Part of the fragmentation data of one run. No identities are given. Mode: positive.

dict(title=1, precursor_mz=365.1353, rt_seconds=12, MZ=[198.9395, 214.9181, 216.9506, 234.9613, 232.9291, 218.9842, 200.9736, 250.9384, 182.9627, 84.9602, 158.9272, 186.9241, 219.9836, 170.9261], y=[100, 100, 51, 49, 46, 43, 36, 33, 30, 25, 25, 19, 18, 13])

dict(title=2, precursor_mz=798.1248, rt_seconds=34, MZ=[160.0758, 177.1022, 159.0918, 161.0804, 622.0266, 178.1051, 142.0647, 132.0441], y=[100, 87, 11, 10, 9, 5, 5, 4])

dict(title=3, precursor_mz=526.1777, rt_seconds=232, MZ=[503.1631, 485.1518, 504.1677, 486.1593, 405.1980, 423.2049, 505.1647, 369.1725, 387.1799, 521.1776, 487.1527, 388.1905], y=[100, 49, 25, 13, 10, 9, 9, 7, 7, 6, 5, 5])

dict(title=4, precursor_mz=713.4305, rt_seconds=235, MZ=[213.1598, 326.2424, 185.1648, 501.2797, 226.1205, 501.7802, 327.2468, 198.1217, 214.1597, 227.1766, 86.0960, 317.1918, 487.2359, 199.1837], y=[100, 52, 50, 33, 12, 11, 10, 10, 10, 9, 9, 8, 7, 7])

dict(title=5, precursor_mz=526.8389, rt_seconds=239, MZ=[277.0461, 274.0388, 283.0434, 255.0656, 278.0512], y=[100, 39, 24, 19, 5])

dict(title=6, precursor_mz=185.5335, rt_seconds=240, MZ=[174.0253, 165.0202, 147.0103, 156.0162, 183.0324, 181.0645, 152.0608, 118.0419, 137.0254, 182.0689, 84.9603, 143.0075], y=[100, 44, 27, 24, 20, 18, 13, 7, 7, 6, 6, 4])

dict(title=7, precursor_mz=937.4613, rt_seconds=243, MZ=[841.4167, 842.4294, 229.0934, 343.1383, 843.4136, 937.4543, 326.1142, 390.2088, 845.4186, 691.3896, 212.0653, 657.2609, 309.0810, 201.0991], y=[100, 33, 23, 17, 11, 10, 8, 8, 7, 7, 7, 6, 6, 6])

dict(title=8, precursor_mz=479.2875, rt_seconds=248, MZ=[479.2846, 241.1285, 170.0918, 197.1413, 109.0748, 224.1047, 126.1045, 461.2748, 359.1595, 153.0670, 124.0847, 301.1487, 435.2971, 221.1564], y=[100, 58, 43, 18, 17, 15, 11, 11, 9, 9, 7, 5, 5, 5])

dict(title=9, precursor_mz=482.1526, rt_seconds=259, MZ=[441.1252, 459.1355, 423.1147, 361.1706, 359.1308, 241.1301, 343.1594, 442.1299, 424.1211, 460.1392, 325.1488, 287.1999, 170.0932, 377.1381], y=[100, 83, 58, 27, 26, 19, 19, 18, 17, 15, 15, 13, 12, 10])

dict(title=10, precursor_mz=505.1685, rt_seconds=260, MZ=[441.1260, 459.1361, 423.1161, 442.1291, 460.1399, 361.1711, 424.1151, 343.1585, 443.1264, 379.1779, 325.1473, 154.9341, 136.9228, 477.1470], y=[100, 76, 56, 23, 15, 15, 11, 10, 10, 9, 8, 6, 6, 5])

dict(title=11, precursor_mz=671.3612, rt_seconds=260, MZ=[287.2009, 288.2057, 269.1882, 445.1620, 229.1570, 623.0336], y=[100, 19, 11, 11, 9, 4])

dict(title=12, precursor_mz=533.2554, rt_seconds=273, MZ=[409.1793, 410.1831, 142.9392, 533.2518, 411.2514, 411.1939], y=[100, 32, 25, 15, 9, 4])

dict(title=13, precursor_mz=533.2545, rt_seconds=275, MZ=[409.1797, 142.9393, 410.1849, 533.2535, 462.2729, 412.3008, 148.0048, 337.2530, 480.2708, 463.2686, 126.0231, 484.2544, 413.2691, 325.2312], y=[100, 30, 23, 15, 13, 9, 7, 7, 7, 7, 7, 6, 6, 6])

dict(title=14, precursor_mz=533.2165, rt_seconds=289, MZ=[142.9386, 413.2654, 417.2410, 414.2679, 144.9342, 533.2188, 435.2470, 160.9481, 531.3982], y=[100, 31, 16, 11, 7, 7, 7, 5, 5])

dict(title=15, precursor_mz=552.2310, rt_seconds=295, MZ=[413.2357, 395.2258, 493.1941, 511.2046, 396.2287, 494.1972, 414.2419, 431.2458, 411.2187, 512.2111, 393.2112, 429.2320, 495.1944, 513.2045], y=[100, 71, 70, 55, 24, 23, 23, 23, 21, 13, 12, 10, 10, 8])

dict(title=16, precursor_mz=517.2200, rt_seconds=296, MZ=[142.9387, 397.2727, 144.9342, 379.2365, 351.1908, 197.1430, 395.2520, 165.0903, 162.1115, 160.9504], y=[100, 15, 11, 10, 6, 6, 6, 6, 6, 5])

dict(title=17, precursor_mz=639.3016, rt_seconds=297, MZ=[301.1551, 429.1653, 431.1826, 639.3016, 430.1660, 302.1605, 516.2344, 329.1510, 432.1867, 517.2375, 413.1760, 328.1402, 401.1732, 303.1385], y=[100, 67, 56, 27, 27, 25, 23, 18, 17, 16, 13, 13, 10, 8])

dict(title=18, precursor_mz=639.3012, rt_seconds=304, MZ=[301.1552, 302.1578, 431.1855, 429.1662, 639.2977, 432.1962, 329.1515, 166.0894, 413.1654, 430.1747, 287.1403, 328.1419, 604.2870], y=[100, 40, 20, 17, 9, 8, 6, 5, 5, 5, 4, 4, 4])

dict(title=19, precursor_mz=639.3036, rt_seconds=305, MZ=[301.1539, 302.1552, 431.1858, 432.1832, 273.1603, 413.1700, 371.1601, 241.1318, 289.1392], y=[100, 22, 22, 9, 8, 6, 5, 5, 5])

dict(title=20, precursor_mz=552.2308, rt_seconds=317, MZ=[493.1930, 413.2361, 511.2049, 395.2264, 529.2136, 431.2489, 414.2397, 494.1972, 396.2306, 512.2062, 530.2189, 495.1941, 432.2499, 449.2568], y=[100, 97, 92, 81, 39, 38, 29, 28, 24, 21, 11, 10, 10, 8])

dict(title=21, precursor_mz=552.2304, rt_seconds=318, MZ=[493.1921, 511.2025, 413.2375, 395.2265, 529.2142, 431.2484, 414.2403, 512.2067, 494.2012, 396.2295, 530.2172, 547.2249, 449.2587, 513.2072], y=[100, 99, 91, 73, 67, 39, 29, 25, 23, 22, 20, 10, 9, 8])

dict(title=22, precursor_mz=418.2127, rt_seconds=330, MZ=[130.0652, 289.1541, 301.1557, 229.1356, 131.0685, 290.1585, 302.1601, 152.0688, 273.1586, 418.2143], y=[100, 67, 33, 21, 10, 9, 8, 7, 6, 4])

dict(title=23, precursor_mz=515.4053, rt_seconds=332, MZ=[465.2536, 447.2435, 429.2320, 466.2555, 515.4028, 448.2436, 493.2492, 467.2631, 157.0506, 430.2341, 449.2524, 413.2344, 431.2514, 413.2647], y=[100, 41, 39, 32, 16, 11, 10, 10, 9, 9, 7, 7, 6, 6])

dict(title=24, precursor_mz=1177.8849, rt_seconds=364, MZ=[357.2794, 358.2827, 375.2897, 785.5925, 786.5963, 339.2687, 376.2933], y=[100, 26, 19, 15, 8, 6, 5])

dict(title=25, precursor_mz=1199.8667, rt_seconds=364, MZ=[415.2825, 416.2862, 413.2667, 807.5743, 433.2933, 808.5777, 414.2703], y=[100, 25, 20, 19, 13, 10, 6])

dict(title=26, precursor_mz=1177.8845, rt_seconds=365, MZ=[357.2795, 358.2827, 375.2896, 785.5912, 373.2744, 339.2686, 786.5953, 355.2638, 376.2932], y=[100, 28, 17, 10, 8, 6, 5, 5, 5])

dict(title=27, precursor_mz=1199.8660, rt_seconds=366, MZ=[413.2670, 415.2815, 414.2703, 416.2860, 433.2935, 807.5731, 808.5761], y=[100, 54, 34, 14, 7, 7, 4])

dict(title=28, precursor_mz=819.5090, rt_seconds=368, MZ=[447.2428, 819.5104, 429.2324, 448.2448, 465.2531, 430.2334, 449.2497, 466.2497, 413.2653], y=[100, 77, 59, 23, 20, 12, 7, 6, 5])

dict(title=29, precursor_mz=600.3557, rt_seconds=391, MZ=[577.3416, 595.3513, 578.3448, 559.3302, 596.3530, 560.3328, 579.3455], y=[100, 34, 32, 28, 16, 10, 10])

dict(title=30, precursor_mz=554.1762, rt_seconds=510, MZ=[551.6299, 355.0706, 223.0634, 225.0446, 550.6293, 299.0637, 199.1328, 552.6423, 285.0096, 356.0696, 311.2931, 281.0511, 357.0695, 266.9964], y=[100, 65, 60, 48, 34, 32, 31, 28, 24, 23, 19, 17, 16, 15])

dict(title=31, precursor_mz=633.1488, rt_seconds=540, MZ=[633.1479, 357.0665, 223.0598, 301.0592, 356.0716, 225.0634, 355.0689, 358.0710, 283.2578, 373.1015, 299.0634, 375.0817, 285.0111], y=[100, 11, 8, 7, 7, 5, 5, 5, 4, 4, 4, 3, 3])

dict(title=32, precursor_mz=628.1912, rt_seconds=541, MZ=[355.0706, 223.0626, 356.0695, 299.0609, 359.0276, 266.9992, 371.0983, 225.0439, 285.0117, 357.0682, 341.0156, 281.0525, 429.0927, 167.0567], y=[100, 51, 37, 31, 23, 23, 21, 20, 19, 17, 14, 14, 10, 9])

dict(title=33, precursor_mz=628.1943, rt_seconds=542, MZ=[355.0695, 223.0640, 299.0625, 356.0710, 225.0429, 281.0510, 371.1016, 285.0099, 357.0691, 359.0298, 267.0004, 224.0632, 341.0197, 300.0611], y=[100, 52, 38, 33, 27, 25, 24, 24, 20, 18, 16, 16, 14, 9])

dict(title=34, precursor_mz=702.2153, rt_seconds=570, MZ=[355.0697, 359.0275, 299.0626, 223.0628, 429.0871, 356.0692, 371.1016, 281.0507, 285.0087, 357.0706, 225.0457, 297.0844, 341.0201, 430.0923], y=[100, 40, 31, 31, 30, 29, 27, 23, 20, 19, 18, 17, 16, 16])

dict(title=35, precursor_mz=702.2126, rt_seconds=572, MZ=[355.0706, 299.0611, 223.0632, 356.0698, 359.0274, 429.0872, 371.0999, 285.0096, 357.0667, 281.0514, 266.9980, 341.0178, 297.0823, 225.0412], y=[100, 46, 43, 40, 30, 27, 26, 26, 23, 19, 18, 18, 15, 12])

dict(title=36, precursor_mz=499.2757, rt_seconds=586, MZ=[499.2741, 497.3871, 285.8150], y=[100, 12, 4])

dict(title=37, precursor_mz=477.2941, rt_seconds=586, MZ=[253.0420, 309.1045, 365.1679, 254.0408, 310.1072, 147.1155, 366.1740, 82.9438, 80.9469, 271.0526, 461.2731, 474.3517, 91.0535, 327.1142], y=[100, 64, 43, 15, 13, 9, 8, 8, 7, 7, 7, 6, 5, 5])

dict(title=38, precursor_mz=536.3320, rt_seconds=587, MZ=[282.2796, 309.1053, 365.1677, 253.0434, 499.2764, 283.2807, 299.3102, 366.1726, 281.2951, 327.1154, 421.2283, 318.7908, 383.1763, 426.7958], y=[100, 65, 55, 47, 23, 20, 19, 18, 16, 13, 12, 9, 7, 7])

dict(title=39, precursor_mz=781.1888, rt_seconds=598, MZ=[781.1870, 356.0697, 355.0687, 357.0681, 299.0604, 373.0985, 223.0629, 358.0636, 359.0315, 372.1037, 361.0296, 431.0874, 360.0257, 300.0659], y=[100, 13, 12, 12, 6, 5, 4, 4, 4, 4, 4, 4, 4, 4])

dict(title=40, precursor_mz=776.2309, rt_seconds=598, MZ=[355.0701, 371.0999, 299.0619, 223.0632, 359.0277, 356.0695, 429.0896, 285.0090, 281.0515, 357.0681, 341.0178, 297.0815, 372.1028, 430.0929], y=[100, 42, 35, 32, 32, 30, 23, 20, 20, 19, 18, 15, 11, 11])

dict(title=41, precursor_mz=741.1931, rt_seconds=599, MZ=[299.0605, 281.0517, 359.0280, 149.0450, 167.0556, 355.0701, 239.0942, 341.0196, 300.0629, 415.0354, 301.0597, 225.0422, 147.0647, 282.0538], y=[100, 58, 54, 48, 30, 25, 25, 23, 23, 23, 21, 21, 20, 18])

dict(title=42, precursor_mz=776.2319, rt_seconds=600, MZ=[355.0699, 299.0620, 223.0639, 371.1019, 356.0703, 359.0291, 285.0084, 281.0524, 429.0878, 357.0674, 341.0184, 373.0952, 267.0009, 300.0635], y=[100, 35, 35, 30, 30, 25, 22, 19, 19, 18, 15, 10, 10, 9])

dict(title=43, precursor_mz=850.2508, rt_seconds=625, MZ=[355.0695, 371.1010, 299.0617, 356.0707, 429.0887, 223.0634, 359.0297, 357.0677, 281.0516, 372.0999, 285.0100, 341.0179, 445.1176, 373.0922], y=[100, 32, 31, 31, 26, 25, 24, 24, 16, 15, 13, 12, 11, 10])

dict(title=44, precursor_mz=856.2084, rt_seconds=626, MZ=[856.2078, 357.0686, 355.0675, 356.0721, 373.0995, 358.0708, 431.0893, 299.0627, 361.0269, 225.0592, 300.0637, 372.1046, 430.0966, 266.9963], y=[100, 36, 20, 20, 16, 14, 12, 11, 9, 9, 8, 8, 7, 7])

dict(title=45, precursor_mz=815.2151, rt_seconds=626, MZ=[355.0711, 299.0619, 356.0691, 239.0948, 221.0841, 285.0085, 415.0359, 357.0681, 225.0417, 359.0266, 281.0498, 341.0192, 149.0428, 429.0902], y=[100, 67, 39, 39, 37, 30, 25, 24, 22, 21, 20, 15, 15, 14])

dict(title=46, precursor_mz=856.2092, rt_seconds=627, MZ=[856.2081, 357.0692, 355.0690, 356.0704, 299.0652, 358.0699, 372.1024, 373.0984, 225.0618, 342.0164, 343.0072, 223.0650, 190.9025, 300.0613], y=[100, 59, 41, 26, 24, 19, 18, 16, 16, 14, 13, 13, 13, 13])

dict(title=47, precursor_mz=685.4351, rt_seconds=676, MZ=[685.4362, 683.4355], y=[100, 1])

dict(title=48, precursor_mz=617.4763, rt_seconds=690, MZ=[559.5163, 560.5230, 615.5814, 540.0076, 561.5194, 560.3981], y=[100, 40, 14, 12, 7, 4])

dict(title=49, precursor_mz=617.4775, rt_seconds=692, MZ=[559.5184, 560.5216, 615.5791, 540.0052, 561.5220, 393.9659, 477.9893], y=[100, 30, 10, 9, 7, 5, 4])

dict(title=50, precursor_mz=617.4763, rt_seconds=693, MZ=[559.5169, 560.5200, 540.0056, 615.5768, 561.5308, 478.0126, 477.9843, 558.0225], y=[100, 42, 19, 13, 9, 5, 5, 4])

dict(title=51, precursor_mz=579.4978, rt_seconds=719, MZ=[579.4967, 216.9225, 577.4276, 577.3649, 158.9682], y=[100, 8, 6, 5, 5])

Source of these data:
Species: Acinonyx jubatus
Mass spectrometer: maXis
Study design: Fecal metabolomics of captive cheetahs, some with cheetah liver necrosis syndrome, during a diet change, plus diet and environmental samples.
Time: day 22 of diet change
Health: healthy
Material: feces
Project: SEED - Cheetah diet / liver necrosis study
